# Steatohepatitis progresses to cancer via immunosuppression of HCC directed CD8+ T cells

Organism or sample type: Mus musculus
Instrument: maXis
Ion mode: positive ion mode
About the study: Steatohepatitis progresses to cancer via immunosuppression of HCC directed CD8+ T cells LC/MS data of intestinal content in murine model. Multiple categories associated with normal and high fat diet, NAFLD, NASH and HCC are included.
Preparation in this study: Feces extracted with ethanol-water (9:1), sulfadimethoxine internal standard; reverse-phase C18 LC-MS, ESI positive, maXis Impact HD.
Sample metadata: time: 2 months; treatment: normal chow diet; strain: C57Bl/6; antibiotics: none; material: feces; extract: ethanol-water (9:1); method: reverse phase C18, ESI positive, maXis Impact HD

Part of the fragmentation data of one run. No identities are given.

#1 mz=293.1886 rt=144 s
  83.0489	1232
  87.0531	1516
  112.0869	1327
  120.0788	1279
  123.1142	3413
  140.0533	1232
  147.1144	1848
  148.0960	1232
  159.0940	1422
  162.0839	1279
  169.1362	1232
  187.0749	1375
  188.1445	1279
  191.0628	1232
  193.0325	1327
  193.1395	1375
  243.0735	1470
  249.2190	1707
  260.9840	1611
  274.1534	1564
  280.0442	2085
  293.1881	10000

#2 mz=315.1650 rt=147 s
  87.0549	1003
  102.0916	2111
  114.0641	5464
  115.0675	1003
  183.0747	1029
  185.1072	1610
  188.0652	1267
  193.1365	1055
  197.1235	1029
  208.0971	897
  210.1082	1267
  223.1129	923
  230.1447	871
  236.0901	3904
  253.1151	1636
  253.1581	871
  254.1211	871
  275.8281	1029
  297.1282	897
  306.1233	897
  313.1275	1715
  315.1639	10000

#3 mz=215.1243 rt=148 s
  109.1033	909
  132.9604	1125
  137.0906	995
  138.0868	995
  166.0829	779
  180.2227	2380
  181.0150	779
  189.0533	1342
  191.0666	866
  191.9567	1169
  193.1349	1039
  194.9395	1039
  201.0233	909
  203.0603	1212
  206.0884	1125
  207.1323	1472
  215.1233	10000

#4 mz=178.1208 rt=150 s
  97.9928	865
  129.0373	897
  131.0015	545
  134.9950	641
  154.0396	1282
  160.0720	673
  160.9628	769
  178.1203	10000

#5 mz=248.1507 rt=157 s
  91.0530	505
  119.0998	586
  124.0813	525
  129.1398	1273
  150.0358	748
  155.1167	3516
  156.1254	788
  157.0610	485
  181.0638	606
  183.0582	626
  195.1372	485
  203.0788	545
  206.1560	505
  225.0254	586
  225.0879	4849
  226.0943	1313
  226.1206	525
  229.2025	1899
  230.2057	525
  232.1339	828
  240.1431	1232
  248.1523	10000

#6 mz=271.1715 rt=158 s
  107.0483	2188
  112.1109	1248
  120.0836	470
  129.1339	470
  133.0874	485
  139.0537	514
  146.0622	514
  148.0537	529
  150.0656	485
  155.1184	1659
  159.1103	529
  165.0910	2703
  167.1020	529
  189.1224	617
  191.0693	10000
  192.0736	925
  223.1192	499
  229.1988	2129
  230.1980	749
  234.1488	632
  250.1698	705
  271.1734	4448

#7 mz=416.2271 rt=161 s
  86.0975	938
  120.0816	417
  123.1151	2153
  145.0508	891
  159.0646	995
  159.1061	475
  187.1104	417
  201.1203	475
  202.1058	2177
  216.1223	2893
  255.0393	417
  327.6864	440
  328.6984	417
  333.0958	417
  345.1641	718
  353.2211	683
  384.1765	428
  401.1384	451
  406.7494	417
  407.1126	428
  414.1826	810
  416.2265	10000

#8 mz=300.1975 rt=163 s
  83.0622	873
  86.0975	1326
  123.1189	1837
  168.1424	844
  193.0598	1205
  193.1377	7319
  194.1335	844
  202.1111	2590
  216.1251	2169
  226.0844	873
  228.1729	1144
  230.1240	964
  239.1435	1506
  242.0863	873
  246.1340	903
  276.0842	994
  277.0544	1085
  283.1095	1958
  286.0907	964
  298.1398	1054
  298.2199	1024
  300.1969	10000

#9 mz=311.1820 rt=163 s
  83.0843	971
  97.0648	939
  106.0759	842
  109.1006	874
  166.0516	1198
  168.0918	842
  171.1111	874
  184.9788	1198
  193.1368	842
  207.0371	1327
  246.0661	842
  260.1246	1068
  265.1692	1036
  265.2566	1165
  267.1954	1294
  280.1374	1133
  290.1430	1036
  294.0638	842
  309.1307	1100
  309.1770	1068
  309.2397	1068
  311.1844	10000

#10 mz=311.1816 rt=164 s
  84.0835	1078
  86.1003	2198
  97.1034	1293
  114.0671	1293
  121.0675	1035
  131.0113	1121
  163.1108	1121
  176.1042	1337
  202.1028	1207
  208.0565	1422
  212.1015	1164
  222.9970	1164
  242.0535	1293
  242.1466	1594
  252.1135	1293
  263.0769	1078
  267.1549	1681
  268.1341	1078
  302.1778	1293
  305.8528	1638
  309.1465	1293
  311.1850	10000

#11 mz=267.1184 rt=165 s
  105.0720	874
  121.0653	1328
  125.0258	1084
  132.0813	944
  147.0466	979
  150.0672	1189
  156.0780	1224
  184.9438	1259
  191.0658	874
  195.0477	1224
  204.0535	1189
  213.1356	1259
  215.1760	1084
  219.1393	874
  221.1113	1364
  223.0222	1189
  234.1269	909
  241.0409	2098
  250.0840	1154
  251.1282	874
  265.1342	909
  267.1169	10000

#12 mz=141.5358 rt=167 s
  84.9658	2023
  85.0681	1630
  97.9707	1742
  99.9968	1405
  107.0249	787
  113.9599	1405
  115.9981	1686
  116.0312	3484
  117.9803	955
  121.0225	2698
  121.0647	10000
  123.0777	1461
  126.9714	3091
  127.9685	1068
  129.0429	1293
  130.0252	5957
  131.9749	4607
  139.0284	1854

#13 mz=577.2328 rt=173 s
  130.0843	286
  139.0820	377
  150.9874	260
  166.0849	364
  169.1039	260
  183.1162	351
  197.0800	312
  207.0659	370
  213.0879	306
  237.0864	273
  267.1253	286
  335.1752	260
  447.1737	267
  448.1645	332
  461.1742	254
  472.1681	299
  499.2507	254
  540.5114	254
  559.2302	351
  574.3145	384
  575.2866	325
  577.2352	10000

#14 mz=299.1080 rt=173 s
  111.0791	912
  133.1036	947
  143.0003	1088
  154.0879	947
  171.0509	983
  171.1129	912
  175.0480	947
  188.0756	1193
  211.1514	1053
  220.0332	1088
  222.0088	1017
  228.0760	1123
  235.0260	983
  239.0529	1368
  250.1406	1614
  251.0892	1053
  252.0556	1088
  257.1498	983
  288.0945	1193
  292.1661	1193
  297.1058	2632
  299.1068	10000

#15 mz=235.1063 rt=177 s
  100.1062	498
  116.9642	903
  119.0859	1121
  136.0734	1371
  138.0878	1152
  142.0840	748
  147.0863	717
  148.0394	903
  174.0696	561
  175.0784	685
  177.0498	685
  179.0418	1121
  189.0997	872
  190.0798	779
  191.0787	1838
  199.0823	1028
  201.1411	623
  211.9216	529
  217.0918	529
  218.0829	685
  229.1342	1028
  235.1045	10000

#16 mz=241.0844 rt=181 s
  107.0483	10000
  112.0380	968
  120.0474	1049
  123.0799	927
  142.9761	1169
  152.0002	1008
  177.0430	968
  178.0490	1411
  191.0696	1331
  196.1159	1854
  200.9741	1451
  213.0929	968
  218.9904	1331
  220.1455	1049
  226.0634	1854
  226.0852	1008
  227.0656	1331
  227.2583	1532
  228.0869	1049
  229.0659	1129
  238.0465	968
  241.0850	9316

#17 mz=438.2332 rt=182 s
  86.0968	642
  119.0412	511
  147.0418	5806
  173.1294	1022
  198.1148	459
  201.0611	511
  204.1003	4062
  215.1173	446
  221.1266	656
  229.1451	459
  231.0968	498
  263.0531	603
  275.1704	603
  292.1948	2700
  294.1371	485
  300.1175	760
  315.1257	472
  339.2209	970
  352.1440	551
  352.1927	537
  429.7244	668
  438.2367	10000

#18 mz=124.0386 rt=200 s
  113.9637	456
  124.0384	10000

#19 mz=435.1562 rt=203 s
  86.0969	638
  147.0518	460
  175.1171	475
  195.0759	490
  226.0745	475
  233.0623	460
  245.0169	608
  263.1360	564
  283.1709	475
  295.0627	460
  303.2053	445
  310.0682	475
  324.1729	504
  335.6572	579
  347.0904	460
  363.1071	653
  369.1928	504
  391.2708	549
  424.8474	475
  433.1969	994
  433.2499	549
  435.1582	10000

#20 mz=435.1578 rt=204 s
  110.0698	1089
  120.0845	1987
  125.0240	897
  151.1156	897
  173.0508	930
  187.0057	930
  222.0779	930
  229.1494	1666
  233.0839	1122
  266.1753	930
  272.0694	994
  295.1912	1058
  312.0982	897
  322.8207	897
  343.1939	1025
  349.6584	1410
  367.1191	1025
  398.2445	961
  433.1319	1025
  433.1893	1571
  433.2570	1378
  435.1566	10000

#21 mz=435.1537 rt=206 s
  131.0666	1320
  162.1346	1840
  166.0789	1639
  197.0902	1600
  225.0904	1200
  271.1785	1281
  279.1529	1160
  281.1405	1240
  331.2170	2159
  340.6732	1440
  342.2209	1281
  352.1694	1240
  369.2320	1160
  379.1983	2080
  390.1815	1200
  396.1082	1240
  401.1935	1479
  401.4561	1479
  410.1605	1240
  423.8162	1320
  433.2238	1760
  435.1479	10000

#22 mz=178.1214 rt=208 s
  81.0712	974
  85.9326	487
  91.0561	752
  98.9686	1283
  114.0266	1327
  119.0495	1327
  130.9996	1593
  132.9626	1106
  149.0114	2478
  159.0063	1726
  164.0018	1194
  167.0210	1106
  176.0189	840
  178.1205	10000

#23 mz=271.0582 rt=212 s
  84.0792	1053
  89.0433	769
  131.0493	688
  134.1051	891
  149.1292	1133
  170.0284	648
  173.1281	1133
  201.0387	972
  217.0732	1335
  223.0281	607
  224.1693	607
  226.1470	1255
  229.0501	850
  229.2222	1053
  231.0813	810
  233.9339	850
  240.1243	972
  243.0749	1295
  258.1802	1458
  265.0742	1215
  269.1697	688
  271.0573	10000

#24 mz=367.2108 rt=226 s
  140.0404	10000
  182.0105	6742
  226.1075	6088
  235.1723	6956
  237.0328	6522
  247.0865	7176
  273.1670	7390
  286.1036	6522
  314.2353	7176
  316.1138	8044
  326.1796	6088
  329.1240	6088
  333.6524	7176
  337.2093	6742
  339.8912	6742
  340.1349	7610
  347.1827	6522
  353.1904	6522
  356.0933	6742
  357.2285	6522
  364.9305	7610
  365.1857	8264

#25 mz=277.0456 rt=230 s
  84.0815	1143
  130.0631	2095
  130.9949	524
  133.0999	857
  135.0890	1714
  205.1000	1095
  208.0933	1238
  212.1204	1238
  213.9185	1143
  219.0460	1761
  225.0457	1238
  233.1270	1143
  235.1711	1381
  236.1449	1333
  251.0781	1238
  264.1817	1238
  275.1978	1428
  277.0460	10000

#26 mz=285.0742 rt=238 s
  88.0767	723
  107.0483	699
  123.0464	699
  133.0648	1212
  163.0434	606
  168.0595	652
  168.0743	629
  169.0513	699
  185.0453	933
  191.1812	769
  195.0229	699
  225.0200	862
  225.1158	652
  231.0909	723
  239.1179	769
  242.0523	1376
  260.0849	629
  262.1375	629
  267.1378	1981
  270.0508	1422
  276.1765	652
  285.0720	10000

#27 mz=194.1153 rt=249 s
  134.0146	498
  134.0652	1226
  135.0427	1686
  135.1172	766
  138.0019	843
  139.1119	996
  151.1142	843
  159.0024	1111
  164.0319	1035
  164.9844	843
  165.0258	1111
  169.9503	651
  170.9500	843
  171.0433	1111
  172.0276	1342
  175.1413	690
  177.0758	536
  179.0023	881
  182.1134	1111
  194.1148	10000

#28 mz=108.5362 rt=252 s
  87.0062	10000
  95.0346	8921
  96.0069	4595
  99.0146	8647
  100.9431	7295

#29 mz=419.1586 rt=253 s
  110.0454	629
  126.0734	486
  126.0945	558
  189.0783	504
  213.0674	522
  218.0804	504
  267.1903	648
  289.1024	558
  301.1570	648
  337.2044	1025
  340.2029	522
  359.0258	540
  359.2521	504
  382.2283	576
  386.1866	684
  390.2703	773
  401.1130	540
  401.1549	1025
  409.6990	504
  417.1908	522
  417.3259	792
  419.1598	10000

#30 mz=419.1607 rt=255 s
  97.9923	847
  130.0657	941
  132.0665	1035
  177.0982	1191
  190.1210	878
  195.1492	1003
  196.0944	815
  199.1495	847
  201.0790	941
  289.0962	2695
  295.1068	847
  329.1126	941
  331.1076	847
  339.2229	2037
  352.6566	909
  401.1132	1035
  414.1656	815
  417.1330	815
  417.1889	1160
  417.2596	1035
  417.3389	3542
  419.1610	10000

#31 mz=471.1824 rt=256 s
  106.0531	717
  116.0726	533
  123.1181	656
  150.1283	1127
  164.0731	533
  166.0849	676
  171.1442	697
  177.1238	533
  195.1484	1086
  211.1463	533
  225.1497	594
  270.1825	635
  284.1793	574
  302.1472	656
  349.1337	553
  367.1850	963
  451.1649	594
  451.5181	676
  454.6992	615
  468.3129	1495
  469.1877	697
  471.1838	10000

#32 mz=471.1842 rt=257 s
  86.0974	1761
  95.0833	776
  109.0986	836
  119.0842	836
  148.0706	1164
  189.1652	776
  193.0432	895
  199.1333	836
  236.9606	776
  271.1661	806
  310.0544	806
  386.1815	985
  411.1923	865
  422.2402	895
  425.2522	776
  433.1530	806
  453.3364	955
  460.1538	865
  462.7197	776
  468.3036	1194
  469.1942	1553
  471.1823	10000

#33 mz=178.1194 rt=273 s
  119.0459	1250
  130.9992	1250
  137.0609	1550
  149.1293	650
  167.0241	4900
  178.1217	10000

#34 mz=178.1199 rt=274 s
  91.0565	1339
  92.0570	709
  95.0849	1693
  96.0639	787
  116.0019	1260
  119.0827	1339
  120.0489	748
  131.0003	670
  149.0062	787
  178.1217	10000

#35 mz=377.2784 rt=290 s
  83.0840	1311
  93.0724	1311
  95.0872	1558
  150.1017	1188
  151.0081	1311
  166.0828	2172
  173.1268	1229
  185.0858	1558
  205.0959	1311
  234.1433	1147
  235.1487	1271
  254.0672	1147
  278.1141	1681
  283.0970	1353
  288.1959	2295
  293.2211	1188
  315.0793	1188
  337.1906	2583
  337.2320	1147
  359.2640	3115
  361.2385	2090
  377.2741	10000

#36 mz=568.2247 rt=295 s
  136.9221	505
  309.1118	539
  393.2060	1740
  411.2194	4624
  412.2248	707
  427.2055	573
  429.2319	3254
  447.2453	1718
  448.2454	505
  465.2508	965
  477.1607	606
  483.2446	528
  491.1737	831
  509.1959	573
  525.3113	482
  527.1985	4724
  527.3292	696
  528.1956	1279
  529.1985	662
  545.2075	10000
  546.2185	1998
  547.1932	775

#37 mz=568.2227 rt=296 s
  162.0862	598
  393.2044	2024
  411.2197	4878
  412.2262	1318
  419.8813	679
  427.2209	503
  429.2295	3792
  430.2358	693
  447.1503	516
  447.2415	3098
  465.2519	829
  525.3142	951
  526.5109	870
  527.1938	6250
  528.1999	788
  543.1717	707
  544.2039	571
  545.2103	10000
  546.2076	2242
  547.2000	516
  563.2379	557
  566.3115	638

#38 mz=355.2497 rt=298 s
  81.0775	889
  99.0474	756
  133.1004	756
  143.0803	911
  159.1134	733
  190.1460	778
  213.1636	889
  246.0983	778
  259.1697	733
  265.1381	1067
  265.2477	1111
  268.1120	756
  269.1074	778
  275.1850	711
  278.9782	845
  287.1191	1267
  305.1172	845
  334.6730	733
  341.7661	911
  353.0940	822
  353.2339	1912
  355.2469	10000

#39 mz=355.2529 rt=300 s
  112.0891	861
  133.0376	861
  133.0986	1187
  142.1703	920
  147.1108	2314
  159.1190	831
  193.1120	950
  196.0235	831
  225.0518	950
  253.1367	1157
  289.1566	1276
  305.1400	950
  318.6819	1632
  321.0457	979
  321.1764	891
  326.1563	979
  339.2350	1187
  345.1253	979
  346.1250	950
  353.2298	6587
  353.7253	920
  355.2529	10000

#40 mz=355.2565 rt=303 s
  119.0849	1356
  145.0926	1152
  147.1150	1864
  148.0825	1187
  164.0582	1763
  165.0953	1390
  186.0974	1288
  201.1582	2440
  213.1616	1458
  243.1527	1085
  275.1943	1288
  304.1022	1085
  312.1734	1152
  314.2068	1220
  321.1803	1119
  330.1848	983
  332.1998	1220
  334.0945	1085
  337.2042	1254
  353.1679	1864
  353.2239	5762
  355.2561	10000

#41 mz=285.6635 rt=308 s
  99.0720	1434
  159.1139	1821
  177.0856	1589
  178.0892	1589
  196.1085	2054
  206.1138	1666
  215.1157	4729
  219.0609	1899
  221.0998	1511
  224.1256	10000
  224.8682	1395
  225.1252	1628
  233.1251	2015
  242.0990	1589
  242.1354	5854
  244.1305	1434
  251.1399	2908
  263.1501	2441
  271.1226	2286
  272.1534	9497
  274.1527	1511
  283.1590	1434

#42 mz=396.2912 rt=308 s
  87.0942	2539
  121.1015	2064
  165.0897	2064
  171.0798	1799
  175.0768	2909
  177.0184	1640
  187.1045	2434
  195.1399	2328
  203.1125	3122
  230.1375	1799
  237.0961	1746
  245.1913	2064
  255.1672	2169
  315.0073	2381
  335.1475	2592
  345.4217	2381
  361.0591	1799
  362.7316	1904
  371.2623	1851
  377.2787	10000
  378.2843	4657
  396.2899	7989

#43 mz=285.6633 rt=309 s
  81.0698	1185
  159.1170	1564
  185.0482	1185
  190.0856	1090
  200.1115	1304
  206.1124	3530
  215.1192	6494
  224.1230	7725
  229.0771	1185
  231.0887	1564
  233.1263	2394
  242.1332	10000
  245.1105	1042
  245.1398	1327
  251.1391	7939
  252.1487	1398
  254.2759	1232
  260.1449	8438
  263.1565	2037
  269.1624	1588
  272.1522	6992
  283.1605	3530

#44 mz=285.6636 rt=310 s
  178.0864	1306
  184.0981	1658
  192.0902	1809
  197.1039	1231
  200.1095	1332
  206.1123	4573
  215.1169	7612
  224.1227	7212
  233.1292	7988
  236.1319	1306
  242.1317	9951
  245.1364	2939
  251.1391	7788
  254.1427	2563
  260.1432	10000
  262.8904	1407
  263.1501	4146
  269.1493	2964
  271.1179	1608
  272.1552	4648
  274.1564	4021
  283.1619	1909

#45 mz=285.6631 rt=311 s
  147.1135	1343
  171.0850	1219
  185.1114	1194
  185.1279	1169
  197.1010	1418
  203.1186	1094
  206.1140	4526
  214.1165	1268
  215.1182	7539
  224.1240	9028
  233.1269	4900
  242.1380	4104
  245.1389	1219
  251.0977	1169
  251.1399	5723
  256.0960	1741
  260.1481	7388
  263.1443	3010
  269.1513	1294
  269.1918	1965
  272.1524	10000
  274.1537	2861

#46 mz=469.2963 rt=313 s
  81.0727	2113
  133.0995	1696
  149.1342	2064
  159.1130	2457
  189.0912	1769
  355.2585	4619
  401.2478	3416
  410.2580	2678
  410.7619	4521
  419.2614	3367
  428.2707	2334
  429.2332	5479
  430.2364	1793
  431.2698	2334
  446.2848	5234
  446.7775	3022
  447.2389	4299
  448.7848	1965
  457.7828	2014
  465.2534	10000
  466.2502	3906
  467.3174	4595

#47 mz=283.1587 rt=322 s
  160.0926	1415
  195.8977	1350
  196.0934	1190
  197.1399	1543
  202.8478	1511
  206.1114	2732
  215.1182	3279
  218.0593	1672
  224.1250	10000
  227.1230	1287
  228.8025	1287
  233.1306	5015
  236.1376	1639
  241.1949	1543
  242.1348	2668
  251.1387	1993
  253.8791	1736
  260.1432	2637
  263.1472	1254
  272.1501	1769
  274.1565	3794
  283.1619	3247

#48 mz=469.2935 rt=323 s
  355.2634	1460
  373.2663	798
  410.7516	488
  411.2202	735
  419.2622	963
  419.7616	517
  428.2650	513
  429.2308	3022
  430.2307	711
  431.2720	2157
  436.2658	513
  437.2720	2644
  437.7703	1214
  446.2784	10000
  446.7805	3728
  447.2425	5112
  448.2404	1044
  448.7825	1214
  449.2434	532
  457.7864	2451
  458.2851	779
  465.2531	1064

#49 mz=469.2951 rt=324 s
  159.1171	709
  337.2487	538
  355.2614	1993
  356.2696	734
  401.2573	525
  410.2533	854
  411.2200	1063
  429.2284	1823
  430.2357	665
  431.2800	1260
  437.2756	3911
  437.7814	1804
  438.2738	709
  446.2789	10000
  446.7816	3899
  447.2399	4436
  447.2896	785
  447.7815	544
  448.2466	1576
  449.2870	627
  465.2528	880
  466.2600	975

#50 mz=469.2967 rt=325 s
  161.1291	1088
  355.2592	2671
  356.2646	758
  373.2722	813
  410.2523	846
  428.2696	846
  429.2269	1879
  430.2290	967
  431.2754	2944
  437.2722	2395
  437.7727	2417
  438.2811	945
  446.2787	10000
  446.7818	2825
  447.2410	4790
  447.2826	1758
  448.2427	1637
  448.2770	1077
  448.7859	879
  453.3097	714
  457.7848	1417
  465.2527	890

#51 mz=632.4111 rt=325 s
  123.1156	1377
  161.1355	1976
  235.1622	1168
  319.2501	1707
  343.2009	1078
  355.2681	1826
  356.2120	1048
  356.2746	1348
  373.2752	2455
  374.2897	1647
  392.1146	1018
  429.2277	1946
  431.2235	1108
  447.2407	2275
  448.2426	1886
  465.2542	1497
  466.2593	2156
  471.3076	1348
  492.2029	1018
  538.2393	1018
  605.9071	988
  632.4164	10000

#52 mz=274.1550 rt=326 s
  111.1164	3723
  113.9656	3936
  172.1217	3086
  193.1176	3298
  195.1370	2874
  196.0949	4468
  206.1153	6382
  210.2616	3511
  215.1212	3191
  224.1266	7979
  233.1245	7764
  242.1381	5425
  243.1210	3723
  260.1426	5000
  261.1507	4148
  262.1603	3936
  263.1545	5317
  264.2145	2979
  269.1130	2874
  271.9863	3831
  272.1578	10000
  274.1539	6807

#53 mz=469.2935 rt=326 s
  143.0880	834
  159.1204	889
  355.2626	2817
  410.2632	985
  411.2205	944
  419.2801	875
  419.7664	739
  429.2311	2065
  431.2792	3433
  437.2729	3721
  437.7763	999
  439.2759	711
  446.2786	10000
  446.7814	3188
  447.2371	4050
  448.2422	1177
  449.3159	725
  449.7771	821
  457.7838	1177
  458.2813	807
  465.2501	2476
  467.3326	753

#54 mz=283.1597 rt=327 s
  135.0842	1401
  142.0649	1288
  184.1418	1477
  187.0918	1780
  191.1123	1326
  196.8974	1401
  197.1274	1742
  200.1077	1364
  206.1113	1288
  215.1192	5000
  224.1240	10000
  232.8026	1970
  233.0892	1553
  233.1232	3105
  235.1003	1326
  242.1340	2500
  251.0984	1515
  254.1390	1553
  263.1497	1515
  265.2493	1364
  272.1548	1932
  273.1383	1401

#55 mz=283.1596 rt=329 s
  159.1150	2654
  174.1419	3062
  175.0280	2380
  175.0905	2449
  178.1479	2449
  185.1056	2449
  188.1019	2856
  200.1121	2449
  215.1199	5986
  217.2743	2517
  224.1264	10000
  233.1266	3743
  236.1318	4285
  244.8763	3062
  245.1404	3538
  251.1411	2788
  252.1231	2788
  253.8678	2722
  254.1421	4761
  260.1530	5376
  272.1535	5034
  274.1683	3062

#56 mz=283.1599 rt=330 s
  160.0340	2030
  167.1286	2180
  178.0723	2406
  183.0804	2256
  185.0822	2030
  199.1026	2781
  206.1055	2781
  224.1185	8721
  227.1321	2406
  228.9740	2482
  233.1311	10000
  236.0348	2180
  242.1352	5640
  244.1476	3760
  251.1325	2556
  253.1257	2106
  260.1448	6240
  265.2459	4661
  270.1174	2256
  270.1837	2180
  271.1349	2932
  274.1540	3533

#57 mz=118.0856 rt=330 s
  101.0600	1313
  118.0855	10000

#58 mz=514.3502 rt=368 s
  122.1277	469
  138.9796	380
  163.1458	469
  185.1295	525
  264.1982	414
  302.2197	369
  339.1971	615
  413.2315	536
  431.2377	670
  440.0924	369
  445.2252	793
  449.2607	458
  453.3431	469
  461.1986	402
  465.2473	861
  484.3350	1262
  493.2455	771
  511.3437	414
  511.9841	402
  512.2675	402
  512.3427	1017
  514.3522	10000

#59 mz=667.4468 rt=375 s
  195.0652	268
  213.0767	483
  231.0903	503
  335.1863	2313
  336.1921	341
  337.2315	255
  351.1719	331
  353.1987	9424
  354.2021	1952
  359.2150	536
  371.1653	486
  371.2092	10000
  372.1579	208
  372.2142	1155
  373.2197	424
  667.4446	4988

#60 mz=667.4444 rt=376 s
  213.0763	636
  231.0887	1207
  247.0794	378
  335.1883	1680
  337.2326	467
  351.1853	238
  351.2548	243
  352.1864	204
  353.1487	288
  353.1966	9360
  354.2024	1808
  355.2380	224
  359.2282	318
  369.1875	214
  371.2079	10000
  372.2090	2151
  373.2025	392
  423.2104	214
  667.4447	8516
